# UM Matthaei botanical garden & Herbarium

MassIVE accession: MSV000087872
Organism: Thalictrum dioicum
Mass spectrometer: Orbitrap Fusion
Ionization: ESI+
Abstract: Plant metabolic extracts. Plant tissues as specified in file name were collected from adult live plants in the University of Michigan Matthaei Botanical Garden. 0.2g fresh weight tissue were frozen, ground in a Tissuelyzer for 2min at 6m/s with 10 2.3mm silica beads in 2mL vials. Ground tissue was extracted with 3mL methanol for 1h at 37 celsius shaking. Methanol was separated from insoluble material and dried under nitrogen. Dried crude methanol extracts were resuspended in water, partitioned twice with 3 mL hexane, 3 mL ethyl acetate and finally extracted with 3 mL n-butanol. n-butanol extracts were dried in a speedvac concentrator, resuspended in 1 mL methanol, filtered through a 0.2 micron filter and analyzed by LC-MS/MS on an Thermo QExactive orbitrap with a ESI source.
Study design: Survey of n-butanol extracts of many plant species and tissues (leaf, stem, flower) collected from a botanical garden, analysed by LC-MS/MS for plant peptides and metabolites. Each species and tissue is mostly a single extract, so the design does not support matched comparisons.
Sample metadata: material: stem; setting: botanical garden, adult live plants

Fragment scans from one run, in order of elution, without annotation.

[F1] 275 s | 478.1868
478.1857:999 58.0659:617 296.1047:559 433.1273:352 401.1019:124 334.7701:110 137.0232:58 334.7275:47 435.1411:39 322.7282:34 351.0207:31 292.6820:30 66.9730:30 82.9253:30 60.9297:27

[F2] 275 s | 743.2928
743.2869:999 334.7472:270 334.7070:120 581.2299:72 548.9658:62 334.8040:60 63.8984:47 58.9086:47

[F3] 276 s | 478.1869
478.1854:999 58.0659:501 433.1273:358 296.1032:356 334.7310:240 334.7914:113 334.7667:105 401.0961:95 137.0237:83 68.0574:58

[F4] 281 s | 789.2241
603.1491:999 621.1593:572 549.1388:417 633.1589:387 675.1688:356 573.1412:352 651.1699:350 735.1890:311 693.1807:305 669.1710:267 717.1809:249 663.1683:240 681.1761:228 753.2061:227 645.1609:226 561.1388:222 627.1511:193 615.1465:182 705.1777:181 519.1292:160 531.1254:151 579.1491:125 657.1616:124 699.1708:120 771.2166:110 639.1708:74 687.1724:72 192.0782:63

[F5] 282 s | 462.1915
462.1906:999 417.1327:745 279.1014:518 58.0659:256 251.1066:177 402.1092:133 385.1062:125 307.0964:109 292.0729:75 236.0832:24 275.0699:20 219.0802:18 386.1128:13 247.0750:13 248.0835:12 419.1510:11 223.1118:8 220.0873:8 281.1181:8 367.0931:8

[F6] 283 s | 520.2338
520.2331:999 58.0659:424 293.1166:199 295.0961:185 291.1013:105 277.0858:88 279.1017:70 445.1638:65 137.0596:55 397.1440:46 296.1044:44 153.0546:40 490.2216:40 475.1769:37 334.7317:34 177.0548:29 457.1646:25 297.1121:25 281.1174:24 249.0909:24 267.1014:23 151.0751:22 307.0949:21 321.1134:19 280.1099:18 341.1617:18 425.1394:16 293.0831:14

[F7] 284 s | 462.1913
462.1907:999 417.1329:752 279.1011:476 58.0659:226 251.1056:173 385.1051:139 402.1092:123 307.0958:93 292.0721:76 289.0752:27 436.1849:26 226.0227:24 70.9992:20

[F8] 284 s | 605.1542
559.1487:999 577.1583:390 367.0861:367 397.0950:106 439.1060:101 385.0968:99 237.0279:88 349.0745:86 219.0173:80 287.0561:76 511.1278:71 379.0848:56 457.1116:55 137.0593:52 291.1006:48 415.1095:48 161.0605:42 469.1150:41 198.8523:37 105.9465:37 72.0741:31 58.9979:30

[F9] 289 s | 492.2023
58.0659:999 492.2017:335 447.1447:128 279.1012:95 334.7427:63 191.1427:59 133.1011:49 323.1516:48 209.1532:36 334.7790:29 173.1318:28 379.1357:23 110.9807:19 76.8727:18 133.8786:18 64.0238:17 76.9717:16 71.0599:16

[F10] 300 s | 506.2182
506.2173:999 461.1592:803 279.1015:362 58.0659:355 292.0725:308 307.0964:301 429.1323:201 446.1366:198 251.1060:144 334.7411:70 463.1731:36 334.7068:26 397.1069:25 248.0829:24 80.9703:23 464.3405:23 474.0815:23 334.7970:22 149.8763:22 430.1380:22 254.2462:21 279.8098:19

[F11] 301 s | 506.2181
506.2176:999 461.1581:848 307.0958:486 279.1010:437 58.0659:373 292.0728:278 429.1341:218 251.1061:186 446.1371:176 236.0820:64 83.0352:46 107.9697:40 119.9001:37 54.9728:35

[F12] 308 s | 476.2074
476.2060:999 431.1482:762 279.1015:373 58.0658:253 307.0962:161 292.0730:154 251.1063:131 334.7519:129 416.1252:128 334.7937:76 399.1192:61 334.7179:47 364.2880:44 82.8936:38
